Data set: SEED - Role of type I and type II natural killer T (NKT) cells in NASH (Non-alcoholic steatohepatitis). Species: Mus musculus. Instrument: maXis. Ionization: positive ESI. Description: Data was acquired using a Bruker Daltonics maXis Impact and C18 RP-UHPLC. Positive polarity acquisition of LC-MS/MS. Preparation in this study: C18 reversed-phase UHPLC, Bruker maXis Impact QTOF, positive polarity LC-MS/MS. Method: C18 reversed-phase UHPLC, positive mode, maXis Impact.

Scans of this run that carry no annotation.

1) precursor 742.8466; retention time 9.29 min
m/z (Th)	I(rel)
87.0443	0.98
117.0895	0.42
157.1052	0.65
175.1321	0.45
186.1236	0.31
200.1200	0.69
203.1304	1.00
204.1310	0.32
226.9525	0.53
233.1763	0.46
261.1723	0.37
359.1997	0.33
409.2700	0.34
417.2544	0.42
729.1703	0.52

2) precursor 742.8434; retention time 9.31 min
m/z (Th)	I(rel)
87.0435	1.00
115.0753	0.26
117.0906	0.47
145.0876	0.15
157.1223	0.18
175.1360	0.20
203.1289	0.34
226.9500	0.18
229.1398	0.15
255.1596	0.17
261.1726	0.19
319.2119	0.15
389.2527	0.26
417.2528	0.15
447.2961	0.26
475.2784	0.18
515.3101	0.16
591.3796	0.17

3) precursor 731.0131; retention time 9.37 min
m/z (Th)	I(rel)
81.0312	0.10
87.0426	0.08
99.0807	0.10
157.1221	0.49
158.9612	0.10
215.1658	0.13
226.9509	0.31
233.1796	0.09
528.3633	0.08
698.9620	0.11
710.9899	0.09
719.4957	0.08
727.4731	1.00
727.9772	0.96
728.4800	0.53
728.9989	0.25
729.4919	0.19

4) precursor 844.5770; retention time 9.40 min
m/z (Th)	I(rel)
87.0440	0.16
117.0907	0.07
157.1228	0.03
175.1340	0.04
186.1230	0.04
200.1211	0.03
203.1284	0.07
261.1684	0.03
389.2527	0.07
447.2934	0.06
505.3353	0.04
563.3774	0.04
621.4210	0.05
679.4621	0.04
737.5104	0.03
841.5769	0.03
841.9194	0.04
844.5788	1.00

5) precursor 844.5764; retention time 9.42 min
m/z (Th)	I(rel)
81.0319	0.03
87.0435	0.19
117.0913	0.04
157.1042	0.04
175.1344	0.03
186.1264	0.03
203.1271	0.06
229.1424	0.03
447.2937	0.05
505.3419	0.05
563.3757	0.05
621.4160	0.05
679.4656	0.04
841.5801	0.05
841.9198	0.04
842.0850	0.03
842.2523	0.03
844.5762	1.00

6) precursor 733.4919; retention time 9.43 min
m/z (Th)	I(rel)
87.0437	0.06
157.1248	0.16
158.9650	0.07
206.1408	0.03
216.9258	0.04
226.9541	0.20
353.2240	0.03
662.4328	0.03
710.5163	0.03
710.9922	0.06
733.4921	1.00

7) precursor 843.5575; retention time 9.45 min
m/z (Th)	I(rel)
87.0443	0.21
117.0915	0.03
145.0891	0.02
157.1219	0.03
175.1331	0.02
200.1213	0.05
203.1283	0.06
226.9520	0.02
229.1445	0.03
233.1760	0.02
261.1687	0.03
319.2126	0.02
417.2491	0.03
447.3006	0.03
563.3848	0.02
841.0780	0.03
841.5811	0.04
843.5588	1.00

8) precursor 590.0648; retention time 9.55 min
m/z (Th)	I(rel)
80.9477	0.06
157.1228	0.04
158.9647	0.14
215.1466	0.05
216.9247	0.13
226.9508	0.13
252.8792	0.07
389.2584	0.07
447.2976	0.09
448.2994	0.06
505.3391	0.10
563.3707	0.06
587.5472	0.77
588.3878	0.17
588.5534	0.44
590.0692	1.00

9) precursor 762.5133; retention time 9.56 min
m/z (Th)	I(rel)
157.1234	0.12
158.1243	0.03
158.9652	0.07
203.1275	0.02
206.1401	0.05
215.1661	0.03
216.9241	0.06
226.9516	0.13
233.1759	0.02
352.8035	0.04
352.9026	0.04
362.9262	0.03
420.8860	0.03
727.4744	0.03
739.5016	0.03
745.1848	0.03
760.8517	0.02
762.5118	1.00

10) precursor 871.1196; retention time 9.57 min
m/z (Th)	I(rel)
87.0442	1.00
117.0919	0.38
157.1060	0.18
157.1244	0.22
175.1330	0.29
186.1245	0.22
200.1242	0.26
203.1288	0.40
226.9525	0.27
233.1782	0.18
261.1749	0.22
447.2938	0.36
505.3316	0.28
563.3755	0.30
621.4197	0.22
679.4605	0.34
737.5091	0.21
795.5455	0.24

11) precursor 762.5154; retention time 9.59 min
m/z (Th)	I(rel)
87.0422	0.03
115.0774	0.04
157.1230	0.10
158.9641	0.06
203.1340	0.02
206.1388	0.03
216.9240	0.08
218.9198	0.03
226.9510	0.15
352.8009	0.02
352.8978	0.07
362.9331	0.03
371.2383	0.04
420.8922	0.03
727.9622	0.03
739.5132	0.03
744.8479	0.06
762.5123	1.00

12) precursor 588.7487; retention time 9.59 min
m/z (Th)	I(rel)
158.9646	1.00
175.1343	0.31
216.9230	0.62
226.9523	0.79
322.2093	0.41
351.2293	0.39
389.2497	0.49
447.2928	0.40
505.3354	0.67
563.3796	0.42

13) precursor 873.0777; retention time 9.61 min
m/z (Th)	I(rel)
87.0444	0.16
117.0904	0.06
157.1074	0.03
175.1327	0.04
186.1248	0.04
200.1215	0.04
203.1284	0.05
226.9524	0.05
233.1756	0.04
389.2516	0.04
447.2964	0.04
505.3317	0.04
563.3768	0.04
621.4190	0.06
737.4980	0.04
795.5505	0.03
871.1012	0.03
873.0831	1.00

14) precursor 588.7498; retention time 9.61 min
m/z (Th)	I(rel)
158.9661	0.39
184.8888	0.40
216.9252	1.00
226.9515	0.80
313.1958	0.39
351.2245	0.49
409.2732	0.40
438.2873	0.53
447.3004	0.83
519.2574	0.35
525.3550	0.49
563.3804	0.37
564.3853	0.44

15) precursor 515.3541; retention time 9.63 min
m/z (Th)	I(rel)
90.9781	0.08
158.9632	0.14
175.9550	0.05
226.9516	0.18
469.3180	0.08
515.3556	1.00

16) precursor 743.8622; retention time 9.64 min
m/z (Th)	I(rel)
87.0436	0.62
157.1228	0.56
175.1328	1.00
203.1279	0.76
216.9242	0.94
351.2212	0.44
380.2475	0.51
409.2667	0.79
438.2883	0.98
447.2946	0.70
467.3087	0.92
467.8010	0.54
496.3337	0.71
525.3536	0.57
621.4199	0.55
679.4698	0.62
737.5107	0.47
741.4787	0.68

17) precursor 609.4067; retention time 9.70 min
m/z (Th)	I(rel)
87.0447	0.37
90.9777	0.33
158.9669	0.87
200.9523	1.00
447.2985	0.48
563.3821	0.45
589.8855	0.33
606.3835	0.31

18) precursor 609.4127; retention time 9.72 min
m/z (Th)	I(rel)
87.0439	0.05
117.0914	0.04
157.1216	0.03
158.9635	0.05
175.1333	0.04
200.9522	0.10
351.2261	0.03
389.2569	0.04
438.2860	0.04
447.2959	0.03
467.3125	0.04
505.3347	0.07
609.4125	1.00

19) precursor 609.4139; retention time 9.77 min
m/z (Th)	I(rel)
87.0437	0.04
117.0911	0.04
158.9636	0.02
200.9539	0.08
331.2120	0.02
336.9238	0.02
371.2447	0.03
380.2466	0.02
380.7452	0.03
389.2519	0.04
409.2763	0.04
438.2841	0.03
447.2968	0.09
467.3125	0.04
496.3322	0.04
505.3289	0.03
563.3792	0.05
609.4147	1.00

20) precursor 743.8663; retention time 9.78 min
m/z (Th)	I(rel)
87.0445	0.89
117.0916	0.84
157.1248	0.83
158.9611	0.67
226.9516	0.81
342.2162	0.55
351.2245	0.65
409.2669	0.84
438.2877	0.67
467.3002	0.56
505.3336	0.70
525.3711	0.74
525.8530	0.55
554.3794	0.55
621.4186	0.67
679.4630	0.98
741.4919	1.00
741.9996	0.63

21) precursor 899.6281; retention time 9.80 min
m/z (Th)	I(rel)
87.0439	1.00
99.0791	0.14
117.0920	0.30
157.1226	0.22
175.1344	0.23
186.1269	0.16
200.1221	0.17
203.1291	0.52
226.9528	0.22
233.1749	0.21
261.1676	0.14
447.2964	0.18
505.3367	0.25
563.3825	0.15
621.4178	0.18
679.4608	0.22
795.5391	0.14
899.6281	0.18

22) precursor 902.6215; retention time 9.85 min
m/z (Th)	I(rel)
87.0446	0.12
117.0916	0.06
157.1052	0.03
157.1221	0.03
186.1226	0.05
200.1190	0.03
203.1288	0.06
226.9539	0.12
233.1736	0.05
362.9240	0.03
505.3340	0.05
563.3776	0.03
621.4204	0.05
679.4635	0.06
737.4994	0.04
795.5403	0.04
900.6196	0.04
902.6202	1.00

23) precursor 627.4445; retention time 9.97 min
m/z (Th)	I(rel)
90.9760	0.20
117.0919	0.33
158.9659	0.43
175.1337	0.22
216.9231	0.63
218.9202	0.20
226.9523	1.00
313.2009	0.22
380.2428	0.15
389.2514	0.40
409.2697	0.25
409.7753	0.16
447.2903	0.22
496.3295	0.14
505.3355	0.20
563.3786	0.24
621.4117	0.27
625.4034	0.25

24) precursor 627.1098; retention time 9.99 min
m/z (Th)	I(rel)
90.9778	0.43
117.0908	0.23
158.9642	0.35
175.1335	0.26
186.1250	0.18
216.9232	0.93
226.9541	1.00
380.2459	0.24
389.2544	0.44
409.2647	0.18
409.7656	0.20
438.2901	0.20
447.2958	0.39
467.3039	0.16
496.8332	0.27
505.3318	0.35
563.3795	0.44
621.4205	0.35

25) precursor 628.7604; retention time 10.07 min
m/z (Th)	I(rel)
117.0898	0.03
158.9647	0.03
218.9197	0.02
226.9530	0.04
313.1980	0.03
371.2413	0.03
380.2472	0.04
389.2504	0.06
409.2644	0.04
429.2807	0.02
438.2885	0.04
447.2922	0.09
467.3084	0.03
467.8118	0.03
505.3320	0.05
563.3783	0.05
621.4178	0.06
628.7614	1.00

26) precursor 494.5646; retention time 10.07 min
m/z (Th)	I(rel)
90.9776	0.18
158.9635	0.18
226.9512	0.13
242.2849	0.03
494.5678	1.00

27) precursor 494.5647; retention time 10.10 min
m/z (Th)	I(rel)
90.9767	0.20
158.9640	0.20
226.9508	0.12
494.5656	1.00

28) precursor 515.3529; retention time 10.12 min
m/z (Th)	I(rel)
90.9760	0.09
107.9670	0.10
158.9650	0.16
172.9783	0.05
175.0377	0.05
175.9548	0.06
226.9515	0.11
243.9379	0.06
469.3167	0.09
470.3182	0.05
513.4259	0.05
515.3543	1.00

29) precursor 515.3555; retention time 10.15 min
m/z (Th)	I(rel)
90.9758	0.10
107.9662	0.07
158.9658	0.10
175.9540	0.06
176.0663	0.04
226.9490	0.05
243.9415	0.06
469.3127	0.04
513.3445	0.05
513.4097	0.04
515.3563	1.00

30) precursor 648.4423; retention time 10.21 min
m/z (Th)	I(rel)
87.0444	0.04
117.0904	0.04
175.1341	0.04
226.9528	0.09
380.2567	0.03
389.2563	0.05
409.2696	0.05
438.2915	0.06
438.7909	0.03
447.2961	0.06
467.8186	0.03
505.3411	0.07
525.3579	0.03
563.3795	0.03
621.4223	0.07
646.4318	0.09
646.9337	0.06
648.4434	1.00
